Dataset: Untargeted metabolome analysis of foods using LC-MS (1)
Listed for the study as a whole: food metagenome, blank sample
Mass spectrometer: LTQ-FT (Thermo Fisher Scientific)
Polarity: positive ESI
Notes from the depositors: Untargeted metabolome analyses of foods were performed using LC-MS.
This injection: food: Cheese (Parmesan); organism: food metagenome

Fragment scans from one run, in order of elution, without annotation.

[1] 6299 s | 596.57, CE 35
{"mz": [330.39, 331.35, 534.31, 536.45, 537.39, 577.69, 578.69, 579.72], "intensity": [5.33, 5.69, 2.22, 12.21, 3.31, 100.00, 26.90, 3.41]}

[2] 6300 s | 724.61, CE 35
{"mz": [300.47, 319.41, 337.48, 407.10, 408.25, 583.42, 622.71, 636.67, 662.53, 689.53], "intensity": [30.64, 19.24, 18.85, 25.22, 100.00, 23.17, 24.93, 56.93, 28.39, 31.27]}

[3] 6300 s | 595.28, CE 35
{"mz": [313.27, 330.31, 533.62, 534.40, 535.40, 536.34, 548.41, 566.40, 576.70, 577.70], "intensity": [2.27, 9.08, 12.32, 100.00, 27.91, 3.60, 2.62, 4.51, 78.81, 35.67]}

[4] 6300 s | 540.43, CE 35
{"mz": [264.32, 265.41, 409.32, 491.28, 504.29, 505.46, 509.21, 521.54, 522.60, 523.22], "intensity": [15.50, 37.43, 6.92, 6.49, 6.60, 100.00, 18.48, 61.67, 29.13, 40.41]}

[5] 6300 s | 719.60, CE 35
{"mz": [323.34, 383.37, 384.38, 401.29, 575.67, 576.62, 577.67, 594.24, 614.45, 632.62], "intensity": [5.14, 16.96, 20.47, 4.77, 24.29, 100.00, 29.25, 13.35, 4.96, 9.51]}

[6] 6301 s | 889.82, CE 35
{"mz": [372.99, 373.59, 433.02, 459.43, 560.67, 563.51, 625.98, 656.49, 706.62, 872.94], "intensity": [49.17, 48.51, 39.18, 43.63, 39.06, 39.18, 99.27, 42.04, 100.00, 44.21]}

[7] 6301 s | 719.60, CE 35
{"mz": [301.36, 323.18, 383.26, 400.70, 451.29, 456.99, 575.59, 593.23, 594.14, 632.01], "intensity": [3.38, 12.60, 21.78, 6.81, 3.02, 6.63, 100.00, 23.52, 2.26, 9.10]}

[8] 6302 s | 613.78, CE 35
{"mz": [314.12, 397.60, 577.12], "intensity": [42.21, 25.34, 100.00]}

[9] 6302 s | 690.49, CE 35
{"mz": [298.79, 336.27, 344.63, 407.40, 408.78, 437.72, 499.91, 598.06, 642.42, 647.43], "intensity": [28.47, 100.00, 31.15, 33.06, 21.45, 14.10, 17.03, 84.33, 11.20, 66.60]}

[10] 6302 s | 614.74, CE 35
{"mz": [335.18, 402.31, 440.11, 474.70, 478.38, 488.85, 513.39, 524.84, 570.47, 573.03], "intensity": [52.00, 62.45, 86.23, 46.88, 66.75, 65.53, 67.48, 49.95, 100.00, 74.02]}

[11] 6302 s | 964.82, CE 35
{"mz": [683.51, 693.71, 820.80, 836.76, 903.40, 931.64, 946.98, 958.77], "intensity": [40.31, 44.53, 100.00, 46.46, 42.82, 63.67, 75.29, 74.90]}

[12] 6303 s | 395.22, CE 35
{"mz": [313.35, 354.14], "intensity": [2.76, 100.00]}

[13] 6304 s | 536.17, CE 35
{"mz": [283.34, 336.55, 416.17, 447.44, 494.87, 495.48, 497.10, 498.14, 499.39, 508.27], "intensity": [11.80, 18.26, 34.79, 35.74, 100.00, 16.78, 18.73, 23.46, 15.53, 29.93]}

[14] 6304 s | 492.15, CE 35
{"mz": [310.93, 375.35, 393.79, 409.45, 441.31, 450.91, 455.84, 456.45, 462.31, 473.91], "intensity": [3.94, 4.16, 3.52, 3.78, 4.05, 100.00, 3.73, 9.72, 3.36, 6.29]}

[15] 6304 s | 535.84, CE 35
{"mz": [373.20, 405.45, 454.98, 476.01, 478.18, 494.68, 498.13, 500.01, 506.10, 517.45], "intensity": [27.20, 25.02, 17.11, 45.75, 26.76, 92.14, 100.00, 11.52, 45.85, 34.45]}

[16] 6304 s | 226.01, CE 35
{"mz": [169.96, 180.99, 181.94, 183.76, 184.83, 202.91, 205.97, 208.96], "intensity": [3.92, 7.63, 2.92, 11.38, 100.00, 3.65, 2.96, 11.31]}

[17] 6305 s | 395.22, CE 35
{"mz": [313.18, 350.62, 354.15, 377.08], "intensity": [2.00, 2.24, 100.00, 4.23]}

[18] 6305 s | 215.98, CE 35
{"mz": [174.90, 198.01], "intensity": [100.00, 2.07]}

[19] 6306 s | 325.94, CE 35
{"mz": [214.01, 264.18, 268.19, 269.24, 279.93, 281.96, 284.78, 307.02, 307.99, 308.91], "intensity": [7.17, 8.09, 25.44, 100.00, 12.87, 11.07, 30.93, 6.56, 34.86, 6.26]}

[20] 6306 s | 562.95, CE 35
{"mz": [449.85, 457.63, 472.99, 500.85, 504.28, 518.95, 521.77, 526.36, 544.31, 545.58], "intensity": [50.10, 78.37, 48.75, 100.00, 48.00, 66.06, 64.26, 53.71, 75.59, 44.07]}

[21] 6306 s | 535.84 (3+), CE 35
{"mz": [481.11, 491.35, 494.00, 495.00, 497.09, 499.03, 499.96, 511.17, 517.53, 518.35], "intensity": [4.74, 6.95, 100.00, 15.76, 7.14, 10.77, 10.28, 7.62, 14.54, 7.82]}

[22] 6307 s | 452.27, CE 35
{"mz": [361.98, 371.98, 375.53, 407.09, 410.77, 411.80, 416.07, 433.96, 435.00, 443.17], "intensity": [28.30, 55.81, 33.72, 25.51, 31.52, 20.92, 23.08, 100.00, 23.23, 31.27]}

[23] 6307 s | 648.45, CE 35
{"mz": [429.05, 497.06, 602.98, 606.78, 607.48, 612.06, 620.40, 629.79, 630.68, 645.71], "intensity": [17.10, 17.79, 17.92, 20.35, 36.04, 26.66, 21.72, 100.00, 57.08, 26.98]}

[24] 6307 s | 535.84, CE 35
{"mz": [417.12, 457.81, 476.05, 493.96, 494.91, 499.81, 511.36, 512.19, 516.93, 517.78], "intensity": [14.04, 5.53, 4.52, 100.00, 23.44, 4.72, 8.96, 6.71, 4.52, 11.40]}

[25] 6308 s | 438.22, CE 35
{"mz": [277.10, 321.12, 349.50, 362.94, 371.49, 392.27, 393.49, 396.79, 402.07, 420.11], "intensity": [34.84, 21.97, 25.29, 26.05, 31.45, 38.31, 30.64, 69.92, 69.43, 100.00]}

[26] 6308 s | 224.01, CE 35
{"mz": [182.87, 203.36, 204.01, 212.25], "intensity": [100.00, 20.37, 3.00, 11.59]}

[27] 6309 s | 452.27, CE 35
{"mz": [361.95, 365.32, 369.72, 371.90, 406.27, 410.84, 411.72, 413.80, 434.06, 435.03], "intensity": [12.84, 21.64, 15.91, 12.10, 14.89, 100.00, 33.42, 11.27, 22.99, 23.25]}

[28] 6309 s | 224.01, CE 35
{"mz": [179.92, 182.94, 200.83, 203.42, 205.00, 212.34], "intensity": [2.34, 100.00, 9.23, 32.47, 2.00, 14.87]}

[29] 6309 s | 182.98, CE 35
{"mz": [141.82], "intensity": [100.00]}

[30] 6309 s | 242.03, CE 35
{"mz": [162.78, 196.10, 200.84, 205.91, 213.95, 221.33, 222.00, 223.94, 227.99, 230.51], "intensity": [8.31, 4.28, 100.00, 9.97, 8.15, 14.28, 8.69, 4.04, 2.84, 8.91]}

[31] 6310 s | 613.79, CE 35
{"mz": [567.59, 568.75, 571.37, 572.67, 573.82, 575.27, 575.94, 577.11, 577.92, 595.61], "intensity": [26.64, 17.13, 17.61, 100.00, 20.30, 31.64, 18.49, 34.86, 44.85, 26.90]}

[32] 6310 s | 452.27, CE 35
{"mz": [361.88, 371.85, 381.10, 406.92, 410.71, 411.72, 413.76, 415.95, 433.64, 442.38], "intensity": [42.48, 34.59, 18.30, 37.77, 100.00, 46.63, 24.37, 23.41, 35.94, 24.46]}

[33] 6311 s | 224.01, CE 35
{"mz": [179.87, 182.94, 200.90, 203.37, 203.97, 206.02, 212.23], "intensity": [3.82, 100.00, 6.79, 26.05, 2.15, 2.88, 15.70]}

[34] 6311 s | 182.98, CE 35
{"mz": [141.83], "intensity": [100.00]}

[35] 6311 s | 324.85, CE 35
{"mz": [212.14, 268.15, 269.25, 283.80, 301.61], "intensity": [2.16, 70.65, 16.80, 100.00, 8.59]}

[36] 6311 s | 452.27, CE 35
{"mz": [363.86, 367.00, 373.94, 381.33, 406.73, 411.75, 415.22, 425.90, 434.88, 439.63], "intensity": [27.93, 5.60, 5.77, 5.17, 5.02, 100.00, 7.46, 8.78, 24.45, 11.40]}

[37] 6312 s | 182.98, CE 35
{"mz": [141.80], "intensity": [100.00]}

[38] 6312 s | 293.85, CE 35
{"mz": [213.95, 252.83, 270.81, 275.96], "intensity": [2.56, 100.00, 19.09, 2.64]}

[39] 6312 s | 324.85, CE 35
{"mz": [268.15, 269.12, 283.84, 301.66], "intensity": [100.00, 17.41, 85.06, 6.92]}

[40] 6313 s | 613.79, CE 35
{"mz": [541.66, 551.53, 555.21, 566.97, 572.61, 575.29, 577.90, 590.23, 595.30, 596.15], "intensity": [14.77, 21.66, 19.24, 17.15, 100.00, 15.10, 36.79, 22.79, 51.32, 20.67]}

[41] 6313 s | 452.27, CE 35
{"mz": [363.87, 390.93, 408.87, 411.74, 412.76, 416.90, 425.66, 429.53, 432.23, 434.77], "intensity": [42.41, 6.87, 23.71, 100.00, 7.21, 17.87, 7.15, 6.41, 8.22, 18.99]}

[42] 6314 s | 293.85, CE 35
{"mz": [208.89, 213.82, 252.87, 270.86, 275.84], "intensity": [2.04, 2.05, 100.00, 19.74, 3.69]}

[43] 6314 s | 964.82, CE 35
{"mz": [876.50, 918.03, 919.27, 931.20], "intensity": [77.78, 100.00, 44.34, 53.91]}

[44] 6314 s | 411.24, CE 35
{"mz": [154.96, 310.12, 312.07, 352.05, 353.06, 370.05, 370.89, 387.30, 388.03, 393.04], "intensity": [2.34, 5.95, 20.01, 6.77, 5.72, 100.00, 2.92, 4.35, 4.51, 3.31]}

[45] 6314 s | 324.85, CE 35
{"mz": [212.17, 268.18, 269.18, 283.81, 301.72], "intensity": [2.12, 100.00, 12.61, 55.47, 4.10]}

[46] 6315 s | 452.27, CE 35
{"mz": [363.97, 380.00, 411.81, 412.88, 425.88, 429.21, 432.97, 434.99, 435.80, 443.88], "intensity": [75.00, 5.10, 100.00, 15.42, 8.20, 8.30, 15.55, 20.79, 11.55, 7.98]}

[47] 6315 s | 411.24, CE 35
{"mz": [154.92, 310.17, 312.08, 349.88, 352.17, 353.11, 370.04, 370.86, 387.85, 392.95], "intensity": [2.25, 7.00, 19.96, 3.11, 8.71, 3.68, 100.00, 2.68, 10.55, 4.43]}

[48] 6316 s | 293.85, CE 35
{"mz": [208.78, 213.85, 252.81, 270.83, 275.97], "intensity": [2.08, 2.81, 100.00, 16.02, 5.99]}

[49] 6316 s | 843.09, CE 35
{"mz": [613.98, 682.62, 766.65, 769.22, 772.38, 794.76, 806.53, 819.43, 822.61, 824.71], "intensity": [32.64, 39.09, 100.00, 29.37, 35.16, 29.88, 60.45, 70.70, 30.13, 53.32]}

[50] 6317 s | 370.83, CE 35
{"mz": [312.18, 329.22, 329.94, 334.17, 347.80, 349.83, 350.44, 352.17, 352.94, 355.14], "intensity": [14.27, 7.91, 100.00, 3.59, 26.03, 8.94, 3.19, 2.34, 5.44, 2.46]}

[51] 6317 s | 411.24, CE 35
{"mz": [310.24, 312.16, 349.83, 352.10, 353.06, 370.07, 370.95, 387.73, 392.86], "intensity": [5.55, 16.05, 2.68, 6.63, 5.34, 100.00, 2.29, 7.65, 2.55]}

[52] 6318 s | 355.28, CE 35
{"mz": [183.07, 210.49, 211.12, 313.82, 314.78, 318.97, 320.04, 331.88, 336.84, 337.95], "intensity": [10.42, 10.52, 32.35, 100.00, 12.29, 13.01, 8.17, 11.21, 20.83, 9.77]}

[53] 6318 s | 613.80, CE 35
{"mz": [531.65, 549.75, 567.69, 571.61, 572.62, 577.71, 586.67, 592.58, 593.64, 595.56], "intensity": [25.44, 19.03, 17.80, 27.59, 100.00, 34.28, 21.68, 37.16, 22.51, 38.33]}

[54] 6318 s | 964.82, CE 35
{"mz": [336.60, 622.72, 692.87, 728.59, 833.37, 860.38, 884.65, 923.22, 924.39, 946.16], "intensity": [28.59, 33.89, 15.41, 14.97, 22.64, 60.50, 24.76, 100.00, 12.52, 20.72]}

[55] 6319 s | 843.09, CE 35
{"mz": [446.03, 653.92, 744.07, 796.78, 800.49, 806.34, 815.61, 824.88, 829.09, 832.56], "intensity": [34.47, 50.15, 29.17, 52.49, 64.50, 57.67, 44.65, 50.59, 100.00, 35.82]}

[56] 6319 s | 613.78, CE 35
{"mz": [523.86, 548.58, 551.53, 567.39, 572.50, 577.65, 586.82, 592.91, 595.72, 604.54], "intensity": [25.59, 16.91, 16.20, 25.59, 100.00, 21.85, 24.35, 40.06, 20.81, 19.13]}

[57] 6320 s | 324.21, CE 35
{"mz": [212.04, 268.20, 283.06, 303.40], "intensity": [3.26, 100.00, 4.79, 2.79]}

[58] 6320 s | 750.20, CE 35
{"mz": [594.53, 659.19, 698.83, 703.48, 704.94, 708.59, 709.65, 713.49, 720.19, 732.47], "intensity": [22.63, 21.91, 37.35, 37.89, 39.82, 49.05, 45.17, 100.00, 18.21, 18.46]}

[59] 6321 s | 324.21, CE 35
{"mz": [212.04, 268.15, 282.90, 305.98], "intensity": [2.62, 100.00, 2.85, 2.94]}

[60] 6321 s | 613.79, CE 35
{"mz": [548.60, 549.67, 550.47, 572.52, 585.84, 586.60, 590.05, 592.92, 595.35, 605.78], "intensity": [24.29, 19.08, 28.61, 100.00, 15.94, 22.69, 17.83, 37.72, 48.85, 16.77]}

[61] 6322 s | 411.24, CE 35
{"mz": [312.48, 313.15, 323.03, 353.03, 367.78, 370.17, 371.10, 388.90, 391.47, 402.96], "intensity": [15.92, 18.70, 11.40, 9.33, 8.97, 25.44, 100.00, 11.76, 11.64, 10.27]}

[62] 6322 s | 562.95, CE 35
{"mz": [472.84, 488.90, 489.90, 516.70, 518.89, 521.79, 526.50, 541.85, 544.05, 553.54], "intensity": [60.55, 100.00, 24.49, 36.67, 34.79, 52.34, 22.03, 35.74, 48.10, 55.13]}

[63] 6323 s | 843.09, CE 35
{"mz": [707.27, 714.62, 768.54, 769.63, 788.41, 790.44, 796.82, 819.40, 820.08, 824.23], "intensity": [52.34, 52.49, 83.11, 46.66, 49.29, 54.15, 100.00, 48.51, 88.82, 95.80]}

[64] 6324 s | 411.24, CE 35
{"mz": [312.24, 313.06, 322.94, 349.95, 353.24, 354.07, 370.30, 371.12, 388.75, 393.92], "intensity": [9.58, 15.78, 6.20, 9.51, 11.44, 7.28, 30.27, 100.00, 7.72, 13.02]}

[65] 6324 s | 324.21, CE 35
{"mz": [268.18, 283.20, 308.65], "intensity": [100.00, 2.19, 3.43]}

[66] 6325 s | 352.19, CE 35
{"mz": [311.28, 324.91, 328.31, 328.92, 333.81, 342.86], "intensity": [100.00, 2.34, 2.79, 5.48, 4.27, 2.33]}

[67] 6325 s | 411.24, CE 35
{"mz": [311.09, 312.11, 313.21, 349.95, 353.33, 370.26, 371.16, 388.11, 388.90, 394.04], "intensity": [6.12, 5.70, 13.78, 10.31, 9.58, 19.75, 100.00, 5.45, 6.67, 10.46]}

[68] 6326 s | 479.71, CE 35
{"mz": [389.85, 407.62, 434.78, 435.80, 438.80, 451.83, 452.65, 459.39, 461.76, 470.26], "intensity": [100.00, 13.07, 62.06, 36.94, 16.53, 7.90, 4.43, 5.39, 7.40, 3.57]}

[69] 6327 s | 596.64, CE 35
{"mz": [506.75, 507.76, 522.69, 523.81, 524.69, 550.79, 554.58, 555.60, 575.59, 578.83], "intensity": [61.87, 4.43, 100.00, 13.59, 6.85, 5.33, 8.18, 8.71, 4.80, 8.07]}

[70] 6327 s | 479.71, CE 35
{"mz": [389.73, 390.87, 407.59, 434.74, 435.85, 437.74, 438.68, 451.86, 459.20, 470.25], "intensity": [100.00, 4.41, 10.82, 54.20, 37.94, 4.44, 9.56, 6.38, 9.80, 4.08]}

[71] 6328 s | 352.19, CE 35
{"mz": [310.72, 311.33, 324.93, 328.92, 331.10, 332.06, 333.63, 334.25], "intensity": [10.36, 100.00, 3.60, 6.88, 2.96, 3.45, 3.55, 2.52]}

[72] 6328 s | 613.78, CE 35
{"mz": [523.84, 548.77, 549.73, 572.83, 576.22, 580.88, 585.58, 586.64, 595.59, 604.90], "intensity": [87.30, 61.28, 55.22, 100.00, 51.27, 67.68, 79.35, 83.01, 92.38, 67.63]}

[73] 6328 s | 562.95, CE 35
{"mz": [433.86, 434.90, 472.85, 488.88, 496.89, 498.74, 526.68, 529.25, 542.25, 544.86], "intensity": [35.35, 39.55, 96.24, 100.00, 30.59, 28.86, 27.08, 54.35, 52.49, 84.86]}

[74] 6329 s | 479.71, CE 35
{"mz": [389.78, 390.85, 407.71, 434.77, 435.87, 438.79, 451.92, 459.23, 461.57, 465.03], "intensity": [100.00, 4.52, 7.77, 62.55, 34.25, 7.79, 5.38, 5.83, 7.08, 3.89]}

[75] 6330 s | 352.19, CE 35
{"mz": [307.89, 311.17, 328.33, 328.96, 333.84, 342.95], "intensity": [2.24, 100.00, 2.24, 5.15, 3.16, 5.33]}

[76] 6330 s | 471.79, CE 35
{"mz": [389.73, 402.19, 430.88, 434.84, 443.68, 448.35, 450.98, 453.37, 457.94, 460.19], "intensity": [80.81, 40.94, 33.03, 39.01, 57.57, 61.96, 100.00, 76.03, 78.96, 40.89]}

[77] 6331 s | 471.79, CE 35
{"mz": [389.84, 391.84, 413.51, 430.98, 443.82, 451.20, 453.16, 453.82, 468.61, 471.65], "intensity": [62.21, 46.14, 39.87, 46.22, 34.94, 31.37, 45.39, 78.03, 36.16, 100.00]}

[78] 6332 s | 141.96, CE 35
{"mz": [97.81, 113.89], "intensity": [100.00, 3.97]}

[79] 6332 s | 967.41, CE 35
{"mz": [419.39, 430.56, 595.91, 677.65, 868.86, 877.47, 923.34, 947.91, 949.25], "intensity": [42.77, 31.49, 28.44, 29.13, 85.16, 21.45, 26.42, 46.26, 100.00]}

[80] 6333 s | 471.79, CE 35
{"mz": [389.84, 430.84, 435.02, 443.56, 448.54, 451.20, 453.67, 459.59, 460.75, 461.93], "intensity": [48.85, 64.36, 47.51, 44.92, 50.63, 48.10, 100.00, 31.05, 51.66, 46.90]}

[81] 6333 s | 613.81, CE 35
{"mz": [523.74, 541.55, 548.46, 549.52, 550.71, 572.68, 576.32, 585.87, 592.79, 595.65], "intensity": [65.72, 27.03, 39.28, 30.71, 33.03, 26.73, 57.42, 60.35, 100.00, 54.00]}

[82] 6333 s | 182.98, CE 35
{"mz": [138.97, 141.90], "intensity": [2.86, 100.00]}

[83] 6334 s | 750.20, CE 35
{"mz": [660.56, 667.84, 675.61, 683.63, 703.66, 708.52, 709.38, 726.52, 729.61, 735.25], "intensity": [73.63, 63.72, 71.53, 100.00, 92.77, 71.83, 56.64, 81.74, 93.26, 56.88]}

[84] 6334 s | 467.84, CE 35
{"mz": [363.77, 408.83, 426.69, 439.85, 445.01, 446.62, 447.50, 449.63, 450.43, 452.29], "intensity": [12.78, 100.00, 6.90, 4.33, 3.31, 3.17, 4.16, 7.03, 2.65, 8.17]}

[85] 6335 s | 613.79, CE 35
{"mz": [523.76, 548.65, 550.69, 566.95, 572.71, 576.09, 586.68, 593.17, 595.86, 596.54], "intensity": [96.00, 49.00, 56.69, 53.03, 55.52, 50.83, 54.30, 100.00, 62.74, 65.62]}

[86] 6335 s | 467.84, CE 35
{"mz": [363.84, 377.93, 408.85, 415.26, 425.99, 426.94, 439.72, 446.97, 449.95, 451.87], "intensity": [8.91, 3.66, 100.00, 4.28, 7.62, 5.19, 6.96, 9.11, 5.59, 3.70]}

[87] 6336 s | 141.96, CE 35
{"mz": [97.90, 113.78], "intensity": [100.00, 4.32]}

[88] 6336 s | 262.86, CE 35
{"mz": [172.75, 174.78, 190.84, 217.02, 218.89, 221.83, 232.92, 241.06, 244.77, 248.52], "intensity": [93.65, 100.00, 30.22, 4.84, 60.64, 4.34, 4.24, 3.75, 27.03, 7.20]}

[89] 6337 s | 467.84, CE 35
{"mz": [363.92, 377.97, 408.91, 426.74, 427.78, 449.58, 452.15, 454.82, 458.29, 459.23], "intensity": [18.57, 5.65, 100.00, 15.77, 4.86, 6.07, 5.02, 4.63, 3.81, 6.97]}

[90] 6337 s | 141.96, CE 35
{"mz": [97.90, 113.93], "intensity": [100.00, 5.43]}

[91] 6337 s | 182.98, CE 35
{"mz": [138.91, 141.94], "intensity": [3.52, 100.00]}

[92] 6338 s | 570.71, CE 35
{"mz": [480.95, 490.81, 496.85, 524.11, 525.05, 529.46, 534.79, 542.93, 546.58, 552.68], "intensity": [50.39, 6.26, 100.00, 6.06, 10.17, 6.90, 13.01, 5.89, 15.50, 8.09]}

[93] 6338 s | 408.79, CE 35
{"mz": [318.84, 347.95, 368.01, 372.46, 375.58, 388.67, 390.65, 394.10, 395.00, 399.44], "intensity": [100.00, 2.96, 4.87, 2.15, 2.30, 2.14, 3.24, 2.05, 3.14, 2.65]}

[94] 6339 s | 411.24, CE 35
{"mz": [310.18, 312.13, 320.89, 321.82, 349.92, 352.19, 353.06, 370.11, 387.58, 388.31], "intensity": [6.98, 20.92, 19.18, 2.15, 5.53, 9.79, 5.97, 100.00, 4.25, 2.81]}

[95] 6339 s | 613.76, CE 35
{"mz": [523.80, 548.63, 572.82, 576.14, 576.76, 590.78, 593.77, 595.47, 596.37, 605.94], "intensity": [100.00, 22.58, 21.09, 48.95, 21.66, 32.59, 26.78, 36.62, 27.49, 21.42]}

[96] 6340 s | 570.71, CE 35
{"mz": [480.86, 496.86, 506.87, 529.06, 547.42, 550.47, 552.00, 552.75, 556.54, 557.34], "intensity": [43.41, 100.00, 6.12, 7.67, 3.99, 9.66, 4.39, 4.30, 6.68, 9.70]}

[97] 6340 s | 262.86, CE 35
{"mz": [172.77, 174.89, 190.86, 218.89, 221.96, 234.92, 241.82, 245.01, 248.81, 262.59], "intensity": [87.50, 100.00, 25.76, 44.56, 7.00, 8.62, 5.01, 22.88, 10.34, 4.25]}

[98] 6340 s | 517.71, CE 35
{"mz": [470.60, 472.98, 476.06, 481.29, 488.11, 490.75, 494.68, 495.77, 499.53, 503.68], "intensity": [53.76, 48.29, 89.99, 59.77, 68.16, 100.00, 92.04, 60.55, 78.71, 68.12]}

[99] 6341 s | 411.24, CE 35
{"mz": [310.17, 312.14, 320.91, 321.95, 349.92, 352.11, 353.10, 370.07, 387.47, 388.19], "intensity": [5.76, 15.67, 20.91, 3.19, 4.85, 8.51, 6.51, 100.00, 4.34, 5.42]}

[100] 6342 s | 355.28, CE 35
{"mz": [183.01, 211.05, 308.51, 313.94, 318.79, 320.05, 327.79, 336.88, 337.87, 340.93], "intensity": [29.42, 61.62, 27.78, 100.00, 62.11, 28.69, 30.57, 38.72, 52.54, 45.02]}
